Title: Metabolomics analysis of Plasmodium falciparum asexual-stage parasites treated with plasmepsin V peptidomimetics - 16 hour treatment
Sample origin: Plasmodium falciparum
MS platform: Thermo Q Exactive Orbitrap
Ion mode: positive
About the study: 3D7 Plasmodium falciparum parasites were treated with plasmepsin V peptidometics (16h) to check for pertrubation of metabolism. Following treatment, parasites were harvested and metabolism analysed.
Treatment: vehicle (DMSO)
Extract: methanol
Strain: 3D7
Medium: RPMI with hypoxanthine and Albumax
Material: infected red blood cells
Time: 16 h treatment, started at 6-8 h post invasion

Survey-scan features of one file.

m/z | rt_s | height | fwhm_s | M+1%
663.415 | 248 | 3.2e5 | 14 | -
628.213 | 248 | 3.2e5 | 6 | -
636.850 | 248 | 2.8e5 | 16 | -
791.118 | 248 | 2.8e5 | 7 | -
770.559 | 248 | 2.1e5 | 6 | -
734.794 | 249 | 3.2e5 | 8 | -
654.709 | 249 | 3.0e5 | 9 | -
329.149 | 249 | 2.7e5 | 10 | -
90.520 | 249 | 2.4e5 | 12 | -
618.892 | 249 | 2.4e5 | 11 | -
758.347 | 249 | 2.4e5 | 6 | -
702.640 | 249 | 2.2e5 | 17 | -
667.718 | 250 | 3.3e5 | 13 | -
684.729 | 250 | 2.7e5 | 6 | -
730.455 | 250 | 2.4e5 | 6 | -
749.529 | 250 | 1.6e5 | 9 | -
779.572 | 251 | 2.6e5 | 6 | -
680.333 | 251 | 2.6e5 | 17 | -
749.242 | 251 | 1.9e5 | 7 | -
717.587 | 252 | 3.0e5 | 19 | -
282.279 | 252 | 2.5e5 | 24 | -
768.979 | 252 | 1.9e5 | 7 | -
641.628 | 253 | 3.3e5 | 6 | -
807.634 | 253 | 3.2e5 | 23 | -
676.124 | 253 | 3.1e5 | 4 | -
648.501 | 253 | 3.0e5 | 11 | -
800.667 | 253 | 2.3e5 | 12 | -
677.552 | 253 | 2.0e5 | 12 | -
648.949 | 253 | 1.9e5 | 6 | -
90.406 | 253 | 1.1e5 | 43 | -
627.795 | 254 | 3.4e5 | 8 | -
646.619 | 254 | 3.4e5 | 4 | -
652.501 | 254 | 3.0e5 | 9 | -
822.553 | 254 | 2.3e5 | 28 | -
681.310 | 254 | 2.3e5 | 8 | -
627.897 | 254 | 2.1e5 | 9 | -
553.406 | 254 | 1.8e5 | 8 | -
723.538 | 255 | 2.2e5 | 9 | -
711.543 | 255 | 2.1e5 | 7 | -
223.096 | 255 | 1.9e5 | 12 | -
345.144 | 255 | 1.7e5 | 12 | -
280.263 | 255 | 1.7e5 | 20 | -
698.438 | 255 | 1.6e5 | 5 | -
675.925 | 255 | 3.1e5 | 5 | -
644.498 | 255 | 2.9e5 | 4 | -
672.421 | 255 | 2.7e5 | 19 | -
672.021 | 255 | 2.2e5 | 6 | -
268.190 | 255 | 8.4e4 | 8 | -
339.345 | 256 | 2.9e5 | 17 | -
646.104 | 256 | 2.7e5 | 8 | -
451.361 | 256 | 1.7e5 | 6 | -
450.357 | 257 | 3.4e5 | 15 | -
652.592 | 257 | 3.0e5 | 12 | -
667.119 | 257 | 2.5e5 | 8 | -
229.141 | 257 | 2.1e5 | 12 | -
628.489 | 257 | 2.0e5 | 8 | -
267.172 | 258 | 1.7e5 | 9 | -
744.593 | 259 | 3.0e5 | 28 | -
728.561 | 259 | 2.7e5 | 13 | -
640.494 | 259 | 2.6e5 | 6 | -
837.542 | 259 | 1.6e5 | 6 | -
87.518 | 259 | 9.6e4 | 14 | -
178.086 | 259 | 9.1e4 | 25 | -
228.195 | 259 | 9.0e4 | 9 | -
189.891 | 259 | 5.7e4 | 12 | -
628.397 | 260 | 2.9e5 | 6 | -
90.633 | 260 | 2.0e5 | 21 | -
719.896 | 260 | 2.0e5 | 5 | -
480.213 | 261 | 2.5e5 | 7 | -
356.279 | 261 | 2.5e5 | 201 | -
257.136 | 261 | 9.3e4 | 16 | -
502.291 | 262 | 2.5e5 | 12 | -
511.359 | 262 | 2.2e5 | 15 | -
532.336 | 262 | 1.8e5 | 12 | -
481.348 | 262 | 1.6e5 | 14 | -
494.359 | 262 | 1.5e5 | 12 | -
412.341 | 262 | 8.6e4 | 18 | -
422.325 | 263 | 2.3e5 | 12 | -
90.066 | 263 | 1.7e5 | 17 | -
510.391 | 264 | 2.3e5 | 13 | -
210.112 | 264 | 2.2e5 | 9 | -
279.159 | 264 | 1.6e5 | 31 | -
480.310 | 264 | 1.6e5 | 13 | -
494.324 | 264 | 1.5e5 | 9 | -
569.338 | 264 | 9.4e4 | 6 | -
502.326 | 264 | 9.1e4 | 10 | -
500.290 | 264 | 9.1e4 | 11 | -
192.138 | 264 | 6.8e4 | 17 | -
833.649 | 265 | 2.7e5 | 22 | -
542.321 | 265 | 2.7e5 | 12 | -
300.289 | 265 | 2.5e5 | 20 | -
405.165 | 265 | 2.4e5 | 6 | -
813.547 | 265 | 2.0e5 | 52 | -
286.128 | 265 | 1.8e5 | 6 | -
152.070 | 265 | 1.7e5 | 8 | -
545.342 | 265 | 1.6e5 | 13 | -
244.190 | 265 | 1.6e5 | 7 | -
467.332 | 265 | 1.5e5 | 14 | -
749.623 | 265 | 1.5e5 | 4 | -
810.670 | 265 | 9.6e4 | 7 | -
508.340 | 265 | 8.4e4 | 13 | -
340.237 | 265 | 8.2e4 | 7 | -
161.095 | 265 | 6.0e4 | 12 | -
795.610 | 266 | 2.4e5 | 7 | -
644.314 | 266 | 2.3e5 | 3 | -
156.138 | 267 | 3.1e5 | 11 | -
508.376 | 267 | 2.0e5 | 18 | -
352.253 | 267 | 1.6e5 | 12 | -
399.329 | 267 | 1.5e5 | 15 | -
85.026 | 267 | 8.5e4 | 18 | -
823.560 | 267 | 7.7e4 | 8 | -
226.180 | 267 | 7.7e4 | 7 | -
87.400 | 267 | 2.8e5 | 11 | -
87.176 | 267 | 2.7e5 | 6 | -
727.562 | 267 | 2.5e5 | 33 | -
184.097 | 267 | 1.8e5 | 6 | -
195.101 | 267 | 1.7e5 | 7 | -
337.115 | 268 | 3.0e5 | 7 | -
240.086 | 268 | 2.6e5 | 6 | -
827.698 | 268 | 2.1e5 | 16 | -
270.097 | 268 | 1.9e5 | 5 | -
723.539 | 268 | 1.8e5 | 10 | -
636.499 | 268 | 1.4e5 | 10 | -
288.289 | 268 | 1.3e5 | 13 | -
468.309 | 268 | 8.2e4 | 8 | -
359.097 | 268 | 7.9e4 | 6 | -
247.166 | 268 | 7.0e4 | 8 | -
87.735 | 268 | 5.7e4 | 17 | -
300.107 | 269 | 2.6e5 | 10 | -
301.118 | 269 | 2.0e5 | 6 | -
452.313 | 269 | 1.7e5 | 8 | -
755.576 | 269 | 1.5e5 | 7 | -
370.295 | 269 | 1.5e5 | 8 | -
454.295 | 269 | 1.4e5 | 13 | -
90.521 | 270 | 2.4e5 | 14 | -
355.125 | 270 | 2.2e5 | 6 | -
840.699 | 271 | 1.8e5 | 18 | -
87.063 | 271 | 1.7e5 | 8 | -
620.595 | 271 | 7.4e4 | 19 | -
92.851 | 271 | 6.7e4 | 21 | -
649.808 | 271 | 5.6e4 | 5 | -
90.178 | 271 | 5.1e4 | 7 | -
770.607 | 272 | 1.3e5 | 6 | -
734.632 | 272 | 8.1e4 | 11 | -
742.578 | 273 | 1.7e5 | 7 | -
171.138 | 273 | 6.2e4 | 6 | -
802.684 | 274 | 3.0e5 | 42 | -
528.234 | 274 | 1.9e5 | 4 | -
818.709 | 274 | 1.6e5 | 13 | -
538.519 | 274 | 7.0e4 | 7 | -
766.536 | 275 | 3.4e5 | 12 | -
215.102 | 275 | 2.4e5 | 5 | -
277.229 | 275 | 1.8e5 | 9 | -
87.518 | 275 | 1.2e5 | 13 | -
823.661 | 275 | 1.2e5 | 12 | -
344.279 | 275 | 1.1e5 | 4 | -
432.280 | 275 | 6.0e4 | 6 | -
468.343 | 276 | 1.6e5 | 15 | -
343.305 | 276 | 1.4e5 | 7 | -
173.117 | 276 | 1.3e5 | 7 | -
453.844 | 277 | 3.3e5 | 13 | -
224.092 | 277 | 2.9e5 | 6 | -
786.651 | 277 | 2.4e5 | 14 | -
154.086 | 277 | 2.2e5 | 6 | -
388.253 | 277 | 1.8e5 | 4 | -
829.711 | 277 | 1.7e5 | 20 | -
770.558 | 277 | 1.4e5 | 24 | -
718.591 | 277 | 1.0e5 | 10 | -
839.694 | 278 | 3.2e5 | 48 | -
193.143 | 278 | 3.1e5 | 5 | -
171.101 | 278 | 2.6e5 | 5 | -
90.633 | 278 | 2.2e5 | 113 | -
764.603 | 278 | 1.8e5 | 6 | -
215.126 | 278 | 1.8e5 | 8 | -
239.139 | 278 | 1.4e5 | 6 | -
180.065 | 278 | 1.0e5 | 13 | -
195.065 | 278 | 9.7e4 | 4 | -
264.084 | 278 | 8.6e4 | 6 | -
360.323 | 278 | 7.8e4 | 13 | -
464.334 | 278 | 7.2e4 | 10 | -
182.081 | 278 | 6.6e4 | 6 | -
209.138 | 278 | 6.3e4 | 5 | -
196.097 | 279 | 2.9e5 | 12 | -
188.128 | 279 | 2.4e5 | 6 | -
173.081 | 279 | 2.4e5 | 3 | -
223.154 | 279 | 2.2e5 | 5 | -
214.107 | 279 | 1.9e5 | 7 | -
245.136 | 279 | 1.8e5 | 4 | -
113.335 | 279 | 1.8e5 | 4 | -
100.112 | 279 | 1.7e5 | 9 | -
183.101 | 279 | 1.0e5 | 5 | -
226.070 | 279 | 7.7e4 | 8 | -
89.618 | 279 | 7.1e4 | 7 | -
204.087 | 279 | 7.0e4 | 5 | -
615.178 | 279 | 3.0e5 | 6 | 49
184.097 | 279 | 2.8e5 | 6 | -
383.295 | 279 | 2.2e5 | 4 | -
473.340 | 279 | 2.2e5 | 5 | -
288.217 | 279 | 1.4e5 | 4 | -
259.165 | 280 | 2.3e5 | 6 | -
762.511 | 280 | 9.0e4 | 12 | -
156.102 | 280 | 4.7e4 | 10 | -
308.568 | 281 | 2.5e5 | 5 | -
209.165 | 281 | 2.1e5 | 7 | -
195.101 | 281 | 1.8e5 | 176 | -
674.836 | 281 | 1.7e5 | 6 | -
135.101 | 281 | 1.3e5 | 5 | -
282.279 | 281 | 1.2e5 | 10 | -
90.744 | 281 | 1.1e5 | 19 | -
579.865 | 281 | 1.1e5 | 12 | -
830.709 | 281 | 1.1e5 | 40 | -
749.528 | 281 | 1.0e5 | 9 | -
114.091 | 281 | 1.0e5 | 15 | -
280.263 | 281 | 9.5e4 | 7 | -
170.117 | 281 | 9.4e4 | 6 | -
90.066 | 281 | 6.3e4 | 7 | -
124.087 | 281 | 6.1e4 | 10 | -
789.677 | 282 | 3.2e5 | 125 | -
646.612 | 282 | 3.1e5 | 25 | 46
166.050 | 282 | 2.5e5 | 57 | -
697.521 | 282 | 2.1e5 | 12 | 49
530.829 | 282 | 1.5e5 | 7 | -
745.554 | 282 | 1.3e5 | 5 | -
796.616 | 282 | 1.2e5 | 12 | -
538.519 | 282 | 1.0e5 | 16 | -
743.534 | 282 | 1.0e5 | 6 | -
631.623 | 282 | 9.9e4 | 4 | -
926.784 | 282 | 9.8e4 | 11 | -
831.696 | 282 | 9.1e4 | 7 | -
837.543 | 282 | 9.1e4 | 15 | -
720.541 | 282 | 8.9e4 | 7 | -
651.643 | 282 | 8.3e4 | 13 | -
160.097 | 282 | 8.2e4 | 8 | -
128.070 | 282 | 8.2e4 | 15 | -
252.084 | 282 | 8.0e4 | 6 | -
310.310 | 282 | 7.9e4 | 6 | -
766.527 | 283 | 3.3e5 | 38 | -
220.058 | 283 | 1.6e5 | 11 | -
393.863 | 283 | 9.1e4 | 7 | -
235.154 | 283 | 8.6e4 | 7 | -
239.089 | 283 | 4.1e4 | 6 | -
247.166 | 284 | 3.1e5 | 15 | -
758.818 | 284 | 1.2e5 | 8 | -
559.856 | 284 | 4.1e4 | 7 | -
801.811 | 284 | 3.3e4 | 6 | -
360.255 | 285 | 2.7e5 | 13 | 64
350.267 | 285 | 1.7e5 | 12 | -
717.524 | 285 | 7.9e4 | 9 | -
348.773 | 285 | 3.5e4 | 11 | -
260.185 | 286 | 6.4e4 | 7 | -
612.837 | 286 | 5.4e4 | 6 | -
170.950 | 286 | 3.6e4 | 9 | -
727.820 | 287 | 9.1e4 | 7 | -
269.099 | 287 | 6.4e4 | 7 | -
773.584 | 287 | 4.5e4 | 12 | -
268.190 | 288 | 1.4e5 | 11 | -
643.838 | 288 | 9.7e4 | 11 | -
792.553 | 288 | 9.7e4 | 13 | -
212.149 | 288 | 9.1e4 | 7 | -
322.271 | 288 | 8.2e4 | 10 | -
190.144 | 288 | 7.6e4 | 20 | -
90.744 | 289 | 8.5e4 | 15 | -
795.610 | 289 | 7.0e4 | 13 | -
857.646 | 289 | 6.4e4 | 10 | -
767.533 | 290 | 1.4e5 | 23 | -
87.063 | 290 | 8.1e4 | 9 | -
227.138 | 290 | 6.1e4 | 8 | -
90.066 | 290 | 5.0e4 | 13 | -
772.519 | 290 | 4.2e4 | 17 | -
843.727 | 291 | 2.8e5 | 145 | -
946.792 | 291 | 1.5e5 | 173 | -
774.651 | 291 | 6.1e4 | 19 | -
552.809 | 292 | 2.2e5 | 170 | -
208.938 | 292 | 1.5e5 | 87 | -
288.289 | 292 | 1.1e5 | 53 | -
601.847 | 292 | 9.4e4 | 6 | -
676.658 | 292 | 8.2e4 | 6 | -
566.550 | 292 | 6.8e4 | 10 | -
791.627 | 292 | 5.0e4 | 12 | -
186.124 | 292 | 1.1e5 | 26 | -
256.058 | 292 | 8.7e4 | 6 | -
87.624 | 292 | 7.3e4 | 10 | -
824.656 | 292 | 6.4e4 | 7 | -
788.527 | 292 | 3.9e4 | 11 | -
858.520 | 292 | 3.7e4 | 13 | -
654.828 | 293 | 2.7e5 | 171 | -
630.617 | 293 | 1.6e5 | 36 | -
822.792 | 293 | 1.3e5 | 173 | -
224.128 | 293 | 8.9e4 | 4 | -
790.682 | 293 | 6.3e4 | 25 | -
772.627 | 293 | 6.2e4 | 9 | -
301.293 | 293 | 5.2e4 | 18 | -
196.126 | 294 | 6.3e4 | 21 | -
167.089 | 294 | 6.3e4 | 7 | -
131.118 | 294 | 3.5e4 | 11 | -
781.597 | 295 | 1.4e5 | 31 | -
398.884 | 295 | 1.2e5 | 53 | -
674.642 | 295 | 6.7e4 | 7 | -
634.610 | 295 | 5.5e4 | 12 | -
815.616 | 295 | 3.7e4 | 28 | -
194.117 | 296 | 2.4e5 | 69 | -
300.289 | 296 | 1.9e5 | 30 | -
508.846 | 296 | 1.8e5 | 136 | -
537.874 | 296 | 9.0e4 | 19 | -
297.921 | 296 | 7.9e4 | 8 | -
721.594 | 296 | 6.7e4 | 13 | -
87.511 | 296 | 6.3e4 | 21 | -
831.700 | 296 | 6.0e4 | 25 | -
528.888 | 296 | 5.9e4 | 36 | -
413.859 | 298 | 1.3e5 | 28 | -
212.033 | 298 | 1.0e5 | 12 | -
171.149 | 298 | 9.5e4 | 24 | -
755.575 | 298 | 9.4e4 | 11 | -
383.330 | 298 | 8.9e4 | 10 | -
128.969 | 298 | 6.8e4 | 5 | -
148.039 | 298 | 6.5e4 | 18 | -
118.086 | 299 | 2.1e5 | 65 | -
269.128 | 299 | 1.7e5 | 45 | -
168.123 | 299 | 8.9e4 | 52 | -
87.176 | 299 | 6.8e4 | 14 | -
166.975 | 299 | 6.4e4 | 7 | -
169.949 | 299 | 5.5e4 | 79 | -
442.900 | 300 | 2.7e5 | 160 | -
268.103 | 300 | 1.0e5 | 39 | -
698.791 | 300 | 8.2e4 | 7 | -
87.518 | 300 | 7.7e4 | 15 | -
668.594 | 300 | 6.3e4 | 8 | -
392.287 | 300 | 6.3e4 | 8 | -
465.886 | 300 | 6.0e4 | 14 | -
747.567 | 301 | 9.3e4 | 6 | -
186.076 | 301 | 6.7e4 | 22 | -
177.091 | 301 | 5.9e4 | 8 | -
208.058 | 302 | 3.8e4 | 9 | -
780.589 | 303 | 2.7e5 | 56 | -
486.836 | 303 | 2.0e5 | 28 | -
130.957 | 303 | 1.0e5 | 16 | -
915.792 | 303 | 6.0e4 | 5 | -
727.560 | 303 | 5.7e4 | 8 | -
269.099 | 303 | 5.3e4 | 10 | -
1030.776 | 304 | 1.3e5 | 172 | -
811.798 | 304 | 6.4e4 | 31 | -
791.542 | 304 | 5.8e4 | 11 | -
506.874 | 305 | 6.5e4 | 7 | -
381.903 | 305 | 6.2e4 | 17 | -
188.032 | 305 | 6.0e4 | 10 | -
592.833 | 306 | 1.3e5 | 46 | -
319.903 | 306 | 7.4e4 | 4 | -
90.744 | 306 | 6.8e4 | 9 | -
152.128 | 306 | 5.4e4 | 9 | -
747.615 | 306 | 5.3e4 | 6 | -
794.561 | 306 | 4.8e4 | 11 | -
835.530 | 306 | 4.1e4 | 42 | -
404.388 | 307 | 1.8e5 | 6 | -
685.828 | 307 | 8.0e4 | 9 | -
86.952 | 307 | 7.2e4 | 9 | -
275.913 | 307 | 6.6e4 | 5 | -
130.966 | 307 | 6.4e4 | 16 | -
87.624 | 307 | 6.2e4 | 8 | -
104.070 | 307 | 4.9e4 | 9 | -
802.569 | 307 | 4.8e4 | 20 | -
738.502 | 307 | 4.7e4 | 13 | -
497.856 | 307 | 4.2e4 | 10 | -
236.072 | 307 | 4.1e4 | 16 | -
805.552 | 307 | 3.8e4 | 15 | -
314.902 | 307 | 3.7e4 | 14 | -
146.081 | 307 | 3.7e4 | 35 | -
163.123 | 307 | 1.7e5 | 14 | 14
592.798 | 307 | 6.1e4 | 9 | -
151.096 | 308 | 2.5e5 | 47 | -
471.353 | 308 | 1.8e5 | 44 | -
185.042 | 308 | 5.2e4 | 17 | -
172.116 | 308 | 4.8e4 | 17 | -
814.556 | 308 | 4.2e4 | 21 | -
340.902 | 308 | 3.4e4 | 11 | -
106.971 | 309 | 1.2e5 | 51 | -
614.809 | 309 | 1.1e5 | 158 | -
146.060 | 309 | 6.4e4 | 17 | -
358.892 | 310 | 2.6e5 | 132 | -
862.810 | 310 | 1.8e5 | 170 | -
486.831 | 310 | 1.7e5 | 5 | -
236.180 | 310 | 8.0e4 | 11 | -
128.972 | 310 | 5.8e4 | 9 | -
782.772 | 310 | 5.2e4 | 7 | -
276.914 | 310 | 5.1e4 | 6 | -
676.809 | 311 | 1.3e5 | 164 | -
128.070 | 311 | 5.9e4 | 7 | -
779.831 | 311 | 5.2e4 | 9 | -
1021.755 | 311 | 4.1e4 | 4 | -
530.828 | 312 | 1.1e5 | 43 | -
250.118 | 312 | 9.7e4 | 161 | -
173.078 | 312 | 9.3e4 | 24 | -
90.745 | 312 | 7.2e4 | 102 | -
190.107 | 312 | 4.9e4 | 15 | -
772.519 | 312 | 3.7e4 | 12 | -
873.801 | 313 | 8.6e4 | 9 | -
527.886 | 313 | 8.1e4 | 131 | -
385.345 | 313 | 4.3e4 | 28 | -
796.519 | 313 | 4.1e4 | 7 | -
969.774 | 314 | 4.1e4 | 20 | -
636.791 | 315 | 7.7e4 | 139 | -
